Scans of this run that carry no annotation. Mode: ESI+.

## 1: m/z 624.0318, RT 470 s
Faint (≤ 10 %) | 393.968 455.987 475.993 477.989 558.016 624.031
Moderate (10–30 %) | 540.006
Intense (> 30 %) | 622.029

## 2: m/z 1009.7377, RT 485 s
Moderate (10–30 %) | 169.126 244.095 261.161 285.198 286.125 399.212
Intense (> 30 %) | 114.053 120.080 129.102 136.075 157.132 183.147 204.137 242.152 277.118 284.196 315.129 326.167 631.336 794.400 795.410 907.491

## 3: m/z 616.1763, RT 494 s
Faint (≤ 10 %) | 146.087 230.234 283.883 299.803 349.969 369.425 378.810 421.885 437.025 442.899 458.787 478.784 559.253 589.746 598.147
Moderate (10–30 %) | 555.164 555.752 557.159 559.162 614.194
Intense (> 30 %) | 558.166 616.177

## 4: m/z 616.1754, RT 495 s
Faint (≤ 10 %) | 186.960 205.989 212.002 283.856 289.063 323.128 333.245 362.913 444.894 458.079 462.208 502.691 505.972 533.303 541.136 549.767 560.355 602.076 614.177
Intense (> 30 %) | 557.164 558.156 616.172

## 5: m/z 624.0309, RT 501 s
Faint (≤ 10 %) | 477.988 558.014
Moderate (10–30 %) | 540.005
Intense (> 30 %) | 622.029

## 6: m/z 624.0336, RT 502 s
Faint (≤ 10 %) | 455.986 475.992 477.990 558.015
Moderate (10–30 %) | 540.006
Intense (> 30 %) | 622.029

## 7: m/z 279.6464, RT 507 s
Moderate (10–30 %) | 112.015 128.980 130.028 135.925 163.018 165.035 166.062 181.971 185.076 192.960 198.967 228.973 240.099 250.111
Intense (> 30 %) | 104.106 112.991 118.919 124.999 136.931 162.947 180.956 184.072

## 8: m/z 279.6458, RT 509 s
Moderate (10–30 %) | 130.999 163.016 181.963 185.079 192.960 194.963 198.967 208.005 210.966 228.972 236.980 240.103
Intense (> 30 %) | 104.107 112.991 118.921 125.001 136.929 154.941 162.945 166.061 180.957 184.074

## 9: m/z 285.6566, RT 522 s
Faint (≤ 10 %) | 171.906 240.103
Moderate (10–30 %) | 102.924 118.920 124.998 131.007 141.126 172.950 180.955 181.023 198.966 210.971 222.018 228.974 256.009
Intense (> 30 %) | 104.106 112.992 136.930 154.942 162.947 184.072 192.956

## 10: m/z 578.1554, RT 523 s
Intense (> 30 %) | 104.107 136.931 158.046 162.944 180.954 184.071 210.962 268.141 277.154 296.051 416.722 436.886 437.196 449.207 459.245 467.223 475.214 478.257 478.324 482.736 483.105 534.279

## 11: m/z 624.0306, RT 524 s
Faint (≤ 10 %) | 393.969 477.990 558.013
Moderate (10–30 %) | 540.005
Intense (> 30 %) | 622.029

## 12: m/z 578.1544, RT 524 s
Intense (> 30 %) | 104.105 112.990 136.931 158.036 162.948 167.047 180.957 184.072 198.978 210.967 223.026 226.018 260.034 268.150 277.150 295.189 431.685 459.244 478.259 484.256 519.327 534.281

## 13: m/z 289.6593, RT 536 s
Moderate (10–30 %) | 128.993 136.928 143.006 154.943 162.946 164.877 181.024 196.931 196.958 214.956 226.006 237.997 239.997 264.061
Intense (> 30 %) | 104.107 112.992 125.000 180.960 184.074 192.953 240.094 256.003

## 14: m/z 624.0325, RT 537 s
Faint (≤ 10 %) | 475.991 477.987 558.015 624.032
Moderate (10–30 %) | 540.005
Intense (> 30 %) | 622.028

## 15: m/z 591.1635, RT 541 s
Intense (> 30 %) | 104.105 119.076 149.036 192.962 205.061 207.999 240.101 280.703 290.151 307.019 327.212 339.229 345.416 448.824 475.181 479.211 482.502 497.005 503.111 534.269 541.002 548.299

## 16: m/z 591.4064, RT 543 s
Moderate (10–30 %) | 104.106 154.969 158.039 167.042 203.065 205.073 239.866 242.109 245.085 252.952 276.057 281.159 284.298 340.236 355.205 403.422 407.177 436.010 458.812 492.030 497.266
Intense (> 30 %) | 591.399

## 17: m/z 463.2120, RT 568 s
Moderate (10–30 %) | 151.952 175.005 194.938 204.983 210.973 222.937 224.984 227.996 273.050 310.309 327.983 337.082 378.946 390.280 393.161
Intense (> 30 %) | 136.932 168.957 186.969 242.992 292.296 293.303 390.184

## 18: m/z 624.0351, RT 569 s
Faint (≤ 10 %) | 393.971 475.991 477.988 558.014 624.033
Moderate (10–30 %) | 540.006
Intense (> 30 %) | 622.029

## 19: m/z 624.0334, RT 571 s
Faint (≤ 10 %) | 455.988 477.989 558.013
Moderate (10–30 %) | 540.005
Intense (> 30 %) | 622.029

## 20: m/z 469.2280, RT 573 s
Moderate (10–30 %) | 134.979 180.980 198.915 199.921 229.006 248.123 294.355 295.012 296.342 312.327 313.328 323.042 330.055 393.302 437.212 448.313 466.319 467.338 469.233
Intense (> 30 %) | 231.000 294.315 295.319

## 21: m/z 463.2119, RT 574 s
Faint (≤ 10 %) | 150.946 154.939 155.012 295.320
Moderate (10–30 %) | 312.325 392.290 448.317
Intense (> 30 %) | 294.314

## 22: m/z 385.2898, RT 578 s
Faint (≤ 10 %) | 100.023 136.930 140.899 186.924 205.001 207.058 211.961 224.982 262.073 262.979 267.003 291.005 291.936 292.901 301.169 305.286 309.085 341.282 364.982
Moderate (10–30 %) | 303.217 324.317
Intense (> 30 %) | 385.290

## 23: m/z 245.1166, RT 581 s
Faint (≤ 10 %) | 107.060 116.953 121.074 122.039 145.088 160.077 175.901 176.948 188.091 192.956 208.967
Moderate (10–30 %) | 112.988 114.956 124.085 136.933 154.941 160.954 168.957 186.968 221.113
Intense (> 30 %) | 118.921 150.946

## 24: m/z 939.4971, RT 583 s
Moderate (10–30 %) | 120.079 302.954 322.152 337.278 390.048 457.201 473.247 475.208 488.316 490.226 493.228 495.252 507.238 601.212 647.568 768.810 908.477 921.494
Intense (> 30 %) | 339.288 471.221 489.229 939.496

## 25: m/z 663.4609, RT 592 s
Faint (≤ 10 %) | 117.956 179.178 271.123 313.277 318.995 345.039 458.689 470.934 480.213 484.992 488.250 494.262 522.662 540.012 560.199 566.311 589.713
Moderate (10–30 %) | 346.786 551.009 602.042
Intense (> 30 %) | 622.029 663.458

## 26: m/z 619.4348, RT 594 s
Faint (≤ 10 %) | 186.963 245.941 269.936 289.941 291.933 329.958 333.952 351.959 352.942 413.977 416.961 457.979
Moderate (10–30 %) | 331.951 393.971 415.973 455.983 475.991 541.005 619.435
Intense (> 30 %) | 477.988 540.004 558.017

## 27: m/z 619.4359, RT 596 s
Faint (≤ 10 %) | 245.936 269.939 289.943 290.922 291.939 309.952 329.959 333.950 351.958 353.954 457.981 541.008
Moderate (10–30 %) | 331.952 393.969 413.979 415.973 455.986 475.993 619.436
Intense (> 30 %) | 477.989 540.004 558.014

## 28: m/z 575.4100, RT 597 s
Faint (≤ 10 %) | 98.983 133.099 139.046 158.969 291.046 298.058 314.882 330.989 339.666 368.210 377.916 382.339 406.089 430.753 436.114 436.160 436.875 511.200
Moderate (10–30 %) | 106.053 168.952 507.136
Intense (> 30 %) | 575.411

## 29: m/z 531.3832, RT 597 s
Faint (≤ 10 %) | 130.999 150.950 176.987 186.966 206.976 244.951 248.095 250.896 269.931 303.945 330.052 367.019 383.184 448.208 462.245 468.226 475.210
Moderate (10–30 %) | 168.961 447.219 487.208 489.237
Intense (> 30 %) | 531.382

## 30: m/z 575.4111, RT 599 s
Faint (≤ 10 %) | 261.980 310.925 343.879 357.158 402.188 405.123 432.899 442.183 456.250 459.230 531.127
Moderate (10–30 %) | 243.962 259.986 320.048 328.145 345.087 392.725 407.715 446.209 494.492 533.193
Intense (> 30 %) | 575.411

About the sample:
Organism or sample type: Homo sapiens
MS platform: maXis
Run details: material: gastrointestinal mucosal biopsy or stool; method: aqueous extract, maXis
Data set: Human dataset
Keywords: Human, Gastrointestinal tract
